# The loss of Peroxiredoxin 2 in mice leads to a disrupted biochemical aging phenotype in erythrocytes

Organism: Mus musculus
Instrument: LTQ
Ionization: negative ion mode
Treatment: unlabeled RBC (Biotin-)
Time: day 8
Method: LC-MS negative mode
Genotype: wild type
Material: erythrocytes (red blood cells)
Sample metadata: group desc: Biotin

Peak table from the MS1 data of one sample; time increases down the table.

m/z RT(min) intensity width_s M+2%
329.6 2.39 1.3e3 6 -
295.2 2.40 2.2e3 11 -
301.0 2.41 2.0e3 9 -
476.1 2.41 1.8e3 2 -
573.4 2.41 1.3e3 2 -
144.3 2.42 4.0e3 30 -
204.3 2.42 1.4e3 8 -
206.1 2.43 3.9e3 3 -
312.7 2.43 1.8e3 5 -
372.2 2.43 1.4e3 3 -
238.1 2.44 4.4e3 2 -
363.3 2.44 1.3e3 5 -
358.3 2.45 2.8e3 2 -
417.3 2.46 2.1e3 3 -
327.4 2.47 1.3e3 7 -
126.2 2.48 1.2e4 2 -
272.1 2.48 4.2e3 3 -
125.1 2.48 3.2e3 5 -
273.1 2.48 1.4e3 6 -
267.0 2.48 1.9e3 2 -
271.3 2.49 2.6e3 10 -
244.3 2.49 2.0e3 8 -
237.1 2.50 2.7e3 5 -
216.2 2.50 1.6e3 5 -
156.1 2.50 1.5e3 3 -
329.2 2.51 1.8e3 7 -
363.5 2.51 1.8e3 10 -
312.4 2.51 1.6e3 17 -
427.2 2.52 8.2e3 2 -
356.7 2.52 1.5e3 4 -
250.5 2.53 2.3e3 3 -
148.1 2.54 7.6e3 2 -
246.0 2.54 2.3e3 4 -
339.3 2.54 1.4e3 4 -
267.3 2.54 1.4e3 9 -
328.4 2.55 2.3e3 5 -
266.6 2.58 1.5e3 8 -
357.1 2.58 5.6e3 2 15
401.1 2.58 1.8e3 2 -
299.3 2.58 1.4e3 12 -
311.3 2.59 1.6e3 18 -
365.0 2.60 1.4e3 5 -
267.0 2.61 2.5e3 12 -
240.1 2.61 1.8e3 4 -
389.1 2.61 3.8e3 1 -
170.2 2.61 3.5e3 5 -
298.3 2.61 1.5e3 4 -
194.2 2.64 4.7e3 3 -
417.2 2.64 1.6e3 3 -
440.6 2.64 1.7e3 3 -
303.2 2.64 1.6e3 16 -
156.4 2.65 2.7e3 8 -
272.7 2.65 1.6e3 8 -
286.8 2.67 4.0e3 3 -
333.4 2.67 1.3e3 6 -
237.1 2.67 3.0e3 3 -
328.4 2.67 2.5e3 4 -
327.3 2.67 1.4e3 17 -
471.3 2.68 5.7e3 2 10
417.2 2.68 1.8e3 2 -
226.3 2.68 1.7e3 4 -
187.1 2.70 8.3e3 2 -
365.3 2.70 1.3e3 5 -
228.3 2.70 3.2e3 12 -
460.1 2.70 2.2e3 4 -
373.2 2.70 1.8e3 5 -
334.4 2.70 1.4e3 9 -
367.2 2.71 3.0e3 3 -
242.4 2.71 1.9e3 16 -
366.4 2.71 1.5e3 3 -
259.1 2.71 1.5e3 14 -
312.4 2.73 1.5e3 3 -
249.2 2.73 1.3e3 3 -
301.0 2.74 1.8e3 19 -
238.1 2.74 4.6e3 2 -
203.1 2.74 4.3e3 4 -
372.2 2.74 1.8e3 4 -
120.3 2.75 3.9e3 49 -
280.4 2.75 1.7e3 8 -
177.1 2.76 4.7e3 3 -
250.7 2.76 3.7e3 10 -
178.1 2.77 1.4e4 2 -
333.6 2.77 1.7e3 22 -
350.9 2.77 1.6e3 3 -
244.4 2.77 2.3e3 1 -
505.2 2.77 1.4e3 3 -
174.2 2.78 1.8e3 14 -
191.2 2.79 3.1e3 3 -
300.2 2.79 1.8e3 6 -
291.2 2.79 1.4e3 2 -
434.2 2.80 1.5e3 5 -
413.3 2.80 3.7e3 4 20
217.0 2.80 2.7e3 15 -
540.0 2.80 2.1e3 4 -
356.5 2.80 1.5e3 2 -
515.4 2.81 5.6e3 2 -
418.3 2.81 1.7e3 7 -
244.1 2.81 1.5e3 5 -
258.7 2.82 1.7e3 5 -
252.4 2.82 1.3e3 15 -
